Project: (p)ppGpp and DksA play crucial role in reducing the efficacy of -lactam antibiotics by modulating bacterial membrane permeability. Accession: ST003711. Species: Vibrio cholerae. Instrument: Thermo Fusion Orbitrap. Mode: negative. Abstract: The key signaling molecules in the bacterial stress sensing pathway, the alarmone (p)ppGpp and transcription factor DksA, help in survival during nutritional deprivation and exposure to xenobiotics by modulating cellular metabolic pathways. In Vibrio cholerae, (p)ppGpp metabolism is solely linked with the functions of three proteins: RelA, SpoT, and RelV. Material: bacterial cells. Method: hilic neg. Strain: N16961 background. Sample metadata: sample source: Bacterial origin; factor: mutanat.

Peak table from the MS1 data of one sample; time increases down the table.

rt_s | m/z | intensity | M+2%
319 | 396.1544 | 6.0e3 | -
321 | 208.9346 | 2.6e4 | -
321 | 253.0931 | 1.9e4 | -
321 | 221.8525 | 7.9e3 | -
321 | 219.8554 | 6.1e3 | -
322 | 275.8453 | 2.8e4 | -
322 | 277.8424 | 2.7e4 | -
322 | 171.0298 | 2.0e4 | -
322 | 127.0399 | 2.0e4 | -
322 | 614.4509 | 1.1e4 | -
322 | 152.9773 | 1.0e4 | -
322 | 279.8395 | 8.8e3 | -
322 | 302.8222 | 8.2e3 | -
322 | 376.7546 | 8.0e3 | -
322 | 374.7576 | 7.7e3 | -
322 | 184.0102 | 6.2e3 | -
322 | 435.2699 | 4.7e3 | -
324 | 172.9622 | 4.4e4 | -
324 | 181.0717 | 4.3e4 | -
324 | 190.9332 | 3.3e4 | -
324 | 268.9707 | 3.0e4 | -
324 | 212.9808 | 2.7e4 | -
324 | 150.9802 | 2.5e4 | -
324 | 262.8689 | 2.1e4 | -
324 | 200.0564 | 1.8e4 | -
324 | 187.1088 | 1.7e4 | -
324 | 198.9650 | 1.5e4 | -
324 | 264.8661 | 1.4e4 | -
324 | 174.9593 | 1.4e4 | -
324 | 197.0067 | 1.3e4 | -
324 | 300.8248 | 1.2e4 | -
324 | 269.0547 | 1.1e4 | -
324 | 226.8922 | 1.0e4 | -
324 | 297.0830 | 1.0e4 | -
324 | 270.9863 | 9.7e3 | -
324 | 402.1175 | 7.9e3 | -
324 | 686.3867 | 6.8e3 | -
324 | 358.7834 | 6.2e3 | -
324 | 113.0606 | 5.4e3 | -
326 | 500.6579 | 5.5e4 | -
326 | 295.0672 | 2.7e4 | -
326 | 232.9755 | 2.6e4 | -
326 | 513.6654 | 2.4e4 | -
326 | 214.0488 | 2.0e4 | -
326 | 314.9445 | 1.0e4 | -
326 | 190.0042 | 9.8e3 | -
326 | 225.0618 | 7.6e3 | -
326 | 191.0561 | 7.3e3 | -
326 | 171.0661 | 6.9e3 | -
326 | 284.8509 | 5.6e3 | -
328 | 146.0821 | 5.1e4 | -
328 | 499.6498 | 3.4e4 | -
328 | 237.0915 | 1.4e4 | -
328 | 143.0348 | 1.4e4 | -
328 | 403.8618 | 7.4e3 | -
328 | 302.7462 | 7.2e3 | -
328 | 200.0331 | 6.5e3 | -
328 | 213.1497 | 5.5e3 | -
328 | 420.2508 | 5.3e3 | -
329 | 477.1728 | 5.7e4 | -
329 | 334.6942 | 5.3e4 | -
329 | 318.0612 | 4.3e4 | -
329 | 243.0624 | 4.1e4 | -
329 | 135.0311 | 3.8e4 | -
329 | 316.7231 | 3.7e4 | -
329 | 222.9681 | 3.5e4 | -
329 | 130.8890 | 3.3e4 | -
329 | 260.7615 | 3.1e4 | -
329 | 318.7202 | 3.0e4 | -
329 | 161.0454 | 2.7e4 | -
329 | 128.8920 | 2.7e4 | -
329 | 257.0435 | 2.7e4 | -
329 | 302.0663 | 2.7e4 | -
329 | 218.0670 | 2.5e4 | -
329 | 166.8349 | 2.3e4 | -
329 | 314.7260 | 2.3e4 | -
329 | 227.0329 | 2.3e4 | -
329 | 242.7903 | 1.9e4 | -
329 | 390.6552 | 1.6e4 | -
329 | 138.9705 | 1.6e4 | -
329 | 522.6705 | 1.5e4 | -
329 | 202.9605 | 1.4e4 | -
329 | 513.1495 | 1.3e4 | -
329 | 244.7875 | 1.2e4 | -
329 | 221.9707 | 1.2e4 | -
329 | 242.0519 | 1.2e4 | -
329 | 196.0727 | 1.1e4 | -
329 | 168.8320 | 1.1e4 | -
329 | 229.0299 | 1.0e4 | -
329 | 168.8576 | 1.0e4 | -
329 | 474.1732 | 9.8e3 | -
329 | 190.0370 | 9.0e3 | -
329 | 153.0668 | 8.7e3 | -
329 | 136.8629 | 8.5e3 | -
329 | 298.7519 | 8.4e3 | -
329 | 450.6113 | 8.2e3 | -
329 | 176.8433 | 7.3e3 | -
329 | 612.4540 | 6.9e3 | -
329 | 544.5128 | 6.6e3 | -
329 | 151.0400 | 6.0e3 | -
329 | 194.9557 | 5.7e3 | -
329 | 118.0409 | 5.4e3 | -
329 | 338.6889 | 5.4e3 | -
331 | 256.0595 | 5.2e4 | -
331 | 253.9993 | 3.7e4 | -
331 | 184.8315 | 3.4e4 | -
331 | 158.8466 | 2.7e4 | -
331 | 509.6631 | 2.7e4 | -
331 | 146.0457 | 2.6e4 | -
331 | 161.8423 | 1.9e4 | -
331 | 480.5622 | 1.7e4 | -
331 | 166.8331 | 1.4e4 | -
331 | 203.0561 | 1.3e4 | -
331 | 558.4894 | 1.2e4 | -
331 | 255.9965 | 1.2e4 | -
331 | 300.7490 | 1.1e4 | -
331 | 320.7174 | 1.1e4 | -
331 | 216.0514 | 1.0e4 | -
331 | 262.7590 | 8.7e3 | -
331 | 329.9292 | 8.3e3 | -
331 | 244.1305 | 7.5e3 | -
331 | 159.0298 | 6.8e3 | -
331 | 401.8645 | 6.2e3 | -
331 | 127.0763 | 5.7e3 | -
331 | 127.0148 | 5.4e3 | -
331 | 477.7942 | 5.3e3 | -
331 | 175.0611 | 4.9e3 | -
331 | 157.8625 | 4.9e3 | -
331 | 311.9580 | 4.6e3 | -
333 | 98.9667 | 4.8e4 | -
333 | 958.5185 | 2.0e4 | -
333 | 508.6550 | 1.7e4 | -
333 | 278.0438 | 1.4e4 | -
333 | 924.4866 | 1.2e4 | -
333 | 327.9319 | 1.1e4 | -
333 | 239.0773 | 1.0e4 | -
333 | 251.0775 | 9.6e3 | -
333 | 170.0458 | 9.4e3 | -
333 | 524.7997 | 5.6e3 | -
333 | 923.5015 | 5.2e3 | -
333 | 155.0713 | 4.6e3 | -
335 | 202.9874 | 4.6e4 | -
335 | 201.8020 | 3.1e4 | -
335 | 394.9056 | 1.7e4 | -
335 | 303.0020 | 1.6e4 | -
335 | 163.0400 | 1.4e4 | -
335 | 466.8410 | 1.4e4 | -
335 | 193.8156 | 1.4e4 | -
335 | 450.8672 | 8.6e3 | -
335 | 176.9810 | 8.4e3 | -
335 | 298.7569 | 7.9e3 | -
335 | 540.7737 | 7.8e3 | -
335 | 130.0225 | 7.4e3 | -
335 | 170.8332 | 7.4e3 | -
335 | 526.7969 | 7.0e3 | -
335 | 103.0399 | 7.0e3 | -
337 | 378.2279 | 3.5e4 | 41
337 | 320.9731 | 2.7e4 | -
337 | 392.9085 | 2.3e4 | -
337 | 468.8383 | 1.7e4 | -
337 | 542.7711 | 1.4e4 | -
337 | 203.1037 | 1.3e4 | -
337 | 143.9784 | 1.0e4 | -
337 | 376.9347 | 8.3e3 | -
337 | 256.1557 | 8.2e3 | -
337 | 452.8643 | 7.8e3 | -
337 | 616.7038 | 7.0e3 | -
337 | 123.0086 | 5.1e3 | -
337 | 375.2485 | 4.8e3 | -
338 | 461.2256 | 8.3e3 | -
338 | 240.7983 | 7.8e3 | -
338 | 202.0289 | 6.3e3 | -
338 | 357.0895 | 6.1e3 | -
338 | 257.2399 | 5.3e3 | -
338 | 95.0249 | 5.0e3 | -
340 | 318.0613 | 3.8e4 | -
340 | 146.0457 | 3.3e4 | -
340 | 161.8422 | 3.1e4 | -
340 | 234.9759 | 3.0e4 | -
340 | 166.8349 | 2.4e4 | -
340 | 159.8450 | 2.2e4 | -
340 | 166.8365 | 2.0e4 | -
340 | 130.0509 | 1.7e4 | -
340 | 114.0195 | 1.7e4 | -
340 | 215.9368 | 1.5e4 | -
340 | 168.9141 | 1.1e4 | -
340 | 136.8629 | 1.0e4 | -
340 | 170.9111 | 8.2e3 | -
340 | 158.0457 | 7.5e3 | -
340 | 159.1025 | 6.7e3 | -
340 | 231.9786 | 6.6e3 | -
340 | 326.1879 | 5.9e3 | -
340 | 169.0869 | 5.0e3 | -
342 | 98.9667 | 4.1e4 | -
342 | 314.7310 | 1.1e4 | -
342 | 190.9728 | 8.6e3 | -
342 | 470.6952 | 8.0e3 | -
342 | 378.7913 | 7.9e3 | -
342 | 312.7338 | 7.7e3 | -
342 | 256.9029 | 6.6e3 | -
342 | 277.0511 | 6.1e3 | -
342 | 354.8122 | 5.6e3 | -
342 | 330.1673 | 5.6e3 | -
342 | 280.8118 | 5.3e3 | -
342 | 157.0508 | 5.3e3 | -
342 | 215.0099 | 5.2e3 | -
342 | 386.6664 | 4.8e3 | -
342 | 374.6870 | 4.8e3 | -
344 | 318.8355 | 2.0e4 | -
344 | 192.9586 | 1.9e4 | -
344 | 236.9714 | 1.3e4 | -
344 | 394.7653 | 1.3e4 | -
344 | 392.7681 | 1.2e4 | -
344 | 302.8615 | 1.1e4 | -
344 | 468.6978 | 1.1e4 | -
344 | 173.0818 | 9.1e3 | -
344 | 376.7941 | 8.8e3 | -
344 | 452.7238 | 8.7e3 | -
344 | 238.8011 | 7.8e3 | -
344 | 338.7755 | 7.4e3 | -
344 | 185.0819 | 7.3e3 | -
344 | 542.6307 | 6.8e3 | -
344 | 169.8770 | 6.7e3 | -
344 | 466.7005 | 6.6e3 | -
344 | 372.6896 | 6.3e3 | -
344 | 143.0210 | 6.0e3 | -
344 | 528.6538 | 6.0e3 | -
344 | 316.7283 | 6.0e3 | -
344 | 240.9524 | 5.7e3 | -
344 | 544.6280 | 5.6e3 | -
344 | 526.6566 | 5.5e3 | -
345 | 144.9732 | 2.4e4 | -
345 | 228.9289 | 1.8e4 | -
345 | 320.8327 | 1.8e4 | -
345 | 304.8587 | 7.8e3 | -
345 | 336.7783 | 7.7e3 | -
345 | 396.7627 | 6.8e3 | -
345 | 322.7441 | 5.8e3 | -
345 | 454.7209 | 5.5e3 | -
345 | 264.8429 | 5.1e3 | -
345 | 300.7542 | 4.9e3 | -
347 | 185.0455 | 1.8e4 | -
347 | 141.0556 | 1.6e4 | -
347 | 275.0542 | 1.4e4 | -
347 | 97.0657 | 9.9e3 | -
347 | 192.0878 | 9.0e3 | -
347 | 238.9941 | 7.5e3 | -
347 | 246.8142 | 6.8e3 | -
347 | 416.8126 | 5.8e3 | -
347 | 220.9960 | 5.2e3 | -
347 | 360.8226 | 5.1e3 | -
349 | 130.0872 | 4.5e4 | -
349 | 134.9432 | 2.1e4 | -
349 | 118.9694 | 1.3e4 | -
349 | 172.9622 | 1.2e4 | -
349 | 360.1779 | 1.0e4 | -
349 | 258.0815 | 9.4e3 | -
349 | 132.0665 | 6.4e3 | -
349 | 247.0397 | 5.5e3 | -
349 | 183.1026 | 4.9e3 | -
349 | 159.0662 | 4.6e3 | -
351 | 116.9723 | 4.0e4 | -
351 | 188.9362 | 3.7e4 | -
351 | 212.9807 | 2.5e4 | -
351 | 190.9332 | 1.3e4 | -
351 | 110.8999 | 8.1e3 | -
351 | 262.8456 | 6.9e3 | -
351 | 474.2216 | 6.5e3 | -
351 | 380.8894 | 5.7e3 | -
351 | 134.9255 | 5.5e3 | -
351 | 314.9803 | 5.4e3 | -
351 | 328.8174 | 4.7e3 | -
352 | 173.0091 | 4.3e4 | -
352 | 205.0830 | 2.2e4 | -
352 | 188.0564 | 2.0e4 | -
352 | 145.0505 | 2.0e4 | -
352 | 200.0564 | 1.4e4 | -
352 | 185.1183 | 1.3e4 | -
352 | 85.0293 | 1.2e4 | -
352 | 155.0461 | 1.0e4 | -
352 | 294.9032 | 8.2e3 | -
352 | 195.0510 | 7.9e3 | -
352 | 344.7913 | 6.9e3 | -
352 | 254.8848 | 6.5e3 | -
352 | 301.1521 | 6.0e3 | -
352 | 277.0866 | 5.9e3 | -
352 | 272.8561 | 5.7e3 | -
352 | 112.0402 | 5.1e3 | -
352 | 310.9346 | 5.0e3 | -
354 | 259.1301 | 5.9e4 | -
354 | 784.1505 | 4.4e4 | -
354 | 316.1516 | 2.6e4 | -
354 | 346.1622 | 1.6e4 | -
354 | 332.1466 | 1.4e4 | -
354 | 189.0881 | 1.4e4 | -
354 | 156.0302 | 1.3e4 | -
354 | 254.9681 | 9.8e3 | -
354 | 346.7887 | 7.3e3 | -
354 | 159.9922 | 6.5e3 | -
354 | 171.0298 | 6.3e3 | -
354 | 124.0402 | 6.1e3 | -
354 | 108.0215 | 5.5e3 | -
354 | 320.7470 | 5.3e3 | -
354 | 151.0611 | 5.3e3 | -
354 | 93.0093 | 5.0e3 | -
356 | 244.9028 | 4.9e4 | -
356 | 268.9473 | 3.1e4 | -
356 | 132.9947 | 2.7e4 | -
356 | 425.5689 | 2.5e4 | -
356 | 404.0577 | 2.4e4 | -
356 | 206.9469 | 2.1e4 | -
356 | 342.9477 | 1.8e4 | -
356 | 254.9317 | 1.2e4 | -
356 | 161.0566 | 9.2e3 | -
356 | 808.1196 | 8.7e3 | -
356 | 418.5613 | 5.8e3 | -
356 | 387.1889 | 4.9e3 | -
358 | 257.9345 | 5.6e4 | -
358 | 289.0180 | 3.6e4 | -
358 | 133.4233 | 2.6e4 | -
358 | 766.1088 | 1.9e4 | -
358 | 186.0174 | 1.9e4 | -
358 | 259.9318 | 1.7e4 | -
358 | 241.9605 | 1.7e4 | -
358 | 133.1037 | 9.9e3 | -
358 | 114.9882 | 6.6e3 | -
358 | 173.1183 | 5.1e3 | -
360 | 538.0463 | 4.6e4 | -
360 | 281.9789 | 4.4e4 | -
360 | 352.9970 | 3.7e4 | -
360 | 146.0672 | 3.7e4 | -
360 | 72.9929 | 3.7e4 | -
360 | 390.9930 | 3.4e4 | -
360 | 399.0464 | 3.3e4 | -
360 | 118.0507 | 3.0e4 | -
360 | 146.0292 | 2.9e4 | -
360 | 749.1331 | 2.9e4 | -
360 | 132.6068 | 2.6e4 | -
360 | 146.0249 | 2.5e4 | -
360 | 133.4224 | 2.4e4 | -
360 | 354.9941 | 2.4e4 | -
360 | 221.9756 | 1.8e4 | -
360 | 146.5157 | 1.7e4 | -
360 | 356.9930 | 1.6e4 | -
360 | 234.0621 | 1.4e4 | -
360 | 331.9480 | 1.4e4 | -
360 | 337.0633 | 8.4e3 | -
360 | 185.1546 | 5.9e3 | -
360 | 90.0276 | 5.0e3 | -
361 | 302.5337 | 4.6e4 | -
361 | 264.0726 | 4.3e4 | -
361 | 644.0308 | 4.2e4 | -
361 | 133.0336 | 3.0e4 | -
361 | 228.0489 | 3.0e4 | -
361 | 373.1003 | 2.9e4 | -
361 | 378.0980 | 2.6e4 | -
361 | 596.0206 | 2.3e4 | -
361 | 791.0838 | 2.2e4 | -
361 | 145.5772 | 1.9e4 | -
361 | 133.0300 | 1.9e4 | -
361 | 218.0671 | 1.8e4 | -
361 | 374.5646 | 1.8e4 | -
361 | 146.0651 | 1.7e4 | -
361 | 321.0496 | 1.5e4 | -
361 | 230.0074 | 1.3e4 | -
361 | 318.1308 | 1.2e4 | -
361 | 372.0704 | 1.1e4 | -
361 | 125.9001 | 1.0e4 | -
361 | 214.0334 | 8.9e3 | -
361 | 302.1360 | 7.6e3 | -
361 | 359.1575 | 7.5e3 | -
361 | 351.9977 | 6.9e3 | -
361 | 132.9499 | 6.0e3 | -
363 | 523.1684 | 5.7e4 | -
363 | 360.1414 | 5.2e4 | -
363 | 112.9371 | 5.1e4 | -
363 | 168.0278 | 4.6e4 | -
363 | 293.0993 | 4.0e4 | -
363 | 319.9252 | 3.7e4 | -
363 | 228.0516 | 3.5e4 | -
363 | 146.0240 | 3.4e4 | -
363 | 455.0976 | 3.3e4 | -
363 | 146.0620 | 2.9e4 | -
363 | 389.0792 | 2.9e4 | -
363 | 358.0910 | 2.4e4 | -
363 | 504.9342 | 2.1e4 | -
363 | 354.0002 | 2.0e4 | -
363 | 520.0743 | 2.0e4 | -
363 | 303.9513 | 2.0e4 | -
363 | 186.0408 | 1.8e4 | -
363 | 417.8927 | 1.8e4 | -
363 | 288.1203 | 1.5e4 | -
363 | 233.0305 | 1.4e4 | -
363 | 181.9859 | 1.4e4 | -
363 | 175.0248 | 1.4e4 | -
363 | 163.0247 | 1.1e4 | -
363 | 274.0570 | 1.0e4 | -
363 | 374.1570 | 9.5e3 | -
363 | 336.0606 | 9.4e3 | -
363 | 125.8989 | 7.3e3 | -
